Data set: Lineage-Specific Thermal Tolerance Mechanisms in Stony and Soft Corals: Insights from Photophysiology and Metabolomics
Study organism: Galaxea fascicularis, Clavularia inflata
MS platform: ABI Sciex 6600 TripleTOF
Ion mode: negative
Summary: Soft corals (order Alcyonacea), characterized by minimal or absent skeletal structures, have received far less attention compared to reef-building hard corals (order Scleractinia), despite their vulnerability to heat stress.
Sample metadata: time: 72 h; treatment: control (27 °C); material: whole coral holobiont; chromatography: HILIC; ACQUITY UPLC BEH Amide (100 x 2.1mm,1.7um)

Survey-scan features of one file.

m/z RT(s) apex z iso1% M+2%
112.015 458 2.6e6 - - -
113.036 458 1.7e6 - - -
82.030 459 2.3e6 - - -
99.020 460 8.4e6 - - -
116.025 460 2.2e6 - - -
112.015 460 2.7e6 - - -
79.030 463 3.2e6 - - -
113.036 463 1.6e6 - - -
116.025 464 2.3e6 - - -
99.020 464 8.4e6 - - -
91.030 464 6.4e6 - - -
87.020 464 4.6e6 1 3 -
112.015 465 2.8e6 - - -
141.017 466 5.2e6 - - -
531.005 466 5.9e5 - - -
87.020 468 4.5e6 - - -
90.010 468 1.6e6 - - -
122.036 468 1.2e6 - - -
301.027 468 7.0e5 - - -
299.006 470 1.1e6 - - -
87.020 470 4.4e6 - - -
99.020 472 8.4e6 - - -
141.017 472 4.8e6 - - -
82.041 472 3.7e6 - - -
523.021 472 6.8e5 1 34 -
103.015 473 2.2e6 - - -
116.025 474 2.2e6 - - -
90.010 474 1.5e6 - - -
141.017 475 5.0e6 - - -
82.041 475 4.0e6 - - -
113.036 475 1.5e6 - - -
79.030 476 3.0e6 - - -
124.052 476 1.6e6 - - -
116.025 477 2.1e6 - - -
100.004 477 1.6e6 - - -
89.015 477 1.2e6 - - -
122.036 478 1.2e6 - - -
283.029 479 2.1e6 - - -
99.020 481 8.6e6 - - -
82.041 481 3.8e6 - - -
112.015 481 3.0e6 - - -
87.020 482 4.0e6 - - -
184.010 483 4.9e6 - - -
79.030 483 2.8e6 - - -
441.018 483 8.7e5 - - -
218.006 484 1.0e6 - - -
113.036 484 1.6e6 - - -
374.992 484 9.2e5 - - -
79.030 485 2.8e6 - - -
359.015 485 2.7e6 - - -
343.037 485 2.2e6 - - -
187.010 485 5.9e5 - - -
99.020 486 8.9e6 - - -
116.025 486 2.0e6 - - -
174.993 486 1.3e6 - - -
185.011 486 6.9e5 - - -
186.008 486 7.7e5 - - -
82.041 487 3.9e6 - - -
606.991 487 7.7e5 - - -
202.026 488 2.9e6 - - -
100.004 489 1.8e6 - - -
360.017 489 6.2e5 - - -
116.025 490 1.9e6 - - -
124.052 490 1.5e6 - - -
82.041 491 3.7e6 - - -
117.929 492 1.8e6 - - -
100.004 492 1.7e6 - - -
122.036 492 1.1e6 - - -
112.015 492 2.9e6 - - -
114.934 492 8.1e5 - - -
345.034 493 6.6e5 - - -
82.041 494 4.0e6 - - -
108.020 494 2.2e6 - - -
507.044 494 5.9e5 - - -
87.020 494 3.7e6 - - -
113.036 494 1.6e6 - - -
122.036 494 1.1e6 - - -
89.015 494 1.1e6 - - -
203.023 495 3.7e6 1 7 -
344.039 495 8.1e5 - - -
114.020 496 1.4e6 - - -
79.030 496 2.4e6 - - -
75.009 496 2.1e6 - - -
103.015 497 2.3e6 - - -
115.051 500 2.3e6 - - -
87.020 500 3.5e6 - - -
99.020 502 8.5e6 - - -
98.025 502 2.0e6 - - -
122.036 502 1.0e6 - - -
203.030 502 6.2e5 - - -
82.030 502 2.3e6 - - -
109.041 502 1.5e6 - - -
115.051 503 2.1e6 - - -
100.004 503 1.7e6 - - -
109.041 508 1.4e6 - - -
75.009 508 2.3e6 - - -
115.051 509 2.3e6 - - -
82.041 510 4.0e6 - - -
100.004 510 1.9e6 - - -
96.970 511 1.3e6 - - -
115.051 512 2.4e6 - - -
114.020 512 1.4e6 - - -
1067.890 512 8.1e5 2 89 -
99.020 512 8.4e6 - - -
82.030 512 2.2e6 - - -
112.015 513 2.8e6 - - -
99.020 514 8.2e6 - - -
79.030 514 1.8e6 - - -
818.263 515 4.4e6 2 76 -
829.250 515 9.4e5 2 83 -
86.025 515 8.0e5 - - -
91.030 516 4.0e6 - - -
124.052 516 1.6e6 - - -
899.289 516 8.2e5 2 67 -
79.030 518 1.8e6 - - -
113.036 518 1.6e6 - - -
122.036 518 1.1e6 - - -
98.025 519 2.0e6 - - -
124.052 520 1.5e6 - - -
82.041 520 4.2e6 - - -
78.959 520 1.2e6 - - -
99.020 521 8.3e6 - - -
87.020 521 3.3e6 - - -
82.030 521 2.2e6 - - -
96.970 521 1.7e6 - - -
78.959 522 1.2e6 - - -
91.030 523 3.9e6 - - -
112.015 524 2.9e6 - - -
100.004 525 1.9e6 - - -
96.970 526 1.9e6 - - -
99.020 527 8.3e6 - - -
98.025 527 2.1e6 - - -
75.009 528 2.5e6 - - -
82.030 528 2.2e6 - - -
112.999 528 1.4e6 - - -
78.959 529 1.2e6 - - -
99.020 530 8.5e6 - - -
112.015 530 2.8e6 - - -
100.004 530 2.0e6 - - -
114.020 530 1.5e6 - - -
124.052 530 1.5e6 - - -
115.051 531 2.8e6 - - -
96.970 532 1.8e6 - - -
338.893 532 1.7e6 - - -
100.004 533 1.9e6 - - -
82.041 534 4.3e6 - - -
109.041 534 1.5e6 - - -
112.015 535 2.7e6 - - -
75.009 535 2.4e6 - - -
96.970 535 1.7e6 - - -
124.052 535 1.5e6 - - -
114.020 536 1.4e6 - - -
98.025 538 2.0e6 - - -
99.020 538 8.1e6 - - -
91.030 538 3.3e6 - - -
115.051 538 2.5e6 - - -
124.052 538 1.5e6 1 8 -
112.015 539 2.7e6 - - -
122.036 539 8.4e5 - - -
87.020 541 3.3e6 - - -
82.041 542 4.0e6 - - -
100.004 542 2.0e6 - - -
122.036 542 8.4e5 - - -
113.036 542 1.7e6 - - -
99.020 544 8.1e6 - - -
85.006 544 9.4e5 - - -
83.025 544 1.3e7 - - -
122.036 544 8.9e5 - - -
96.970 545 1.8e6 - - -
112.015 546 2.6e6 1 5 -
98.025 546 2.1e6 - - -
114.020 547 1.6e6 - - -
87.020 548 3.4e6 - - -
99.020 549 8.3e6 - - -
195.906 550 4.9e6 - - -
115.051 550 2.6e6 1 6 -
124.052 550 1.4e6 - - -
112.999 550 1.5e6 - - -
350.860 550 7.4e5 - - -
273.883 551 8.1e5 - - -
272.883 552 4.1e6 - - -
196.904 552 1.5e6 - - -
126.971 552 1.2e6 - - -
73.041 552 9.1e5 - - -
113.036 554 1.6e6 - - -
112.015 554 2.8e6 - - -
115.051 554 2.6e6 - - -
192.911 554 1.7e6 - - -
137.941 554 7.7e5 - - -
108.020 555 1.6e6 - - -
82.030 556 2.1e6 - - -
99.020 558 8.1e6 - - -
82.041 558 4.4e6 - - -
75.009 558 2.6e6 - - -
115.051 558 2.5e6 - - -
98.025 559 2.1e6 - - -
100.004 560 2.0e6 1 5 5
122.036 560 8.0e5 - - -
112.015 560 2.6e6 - - -
114.020 560 1.5e6 - - -
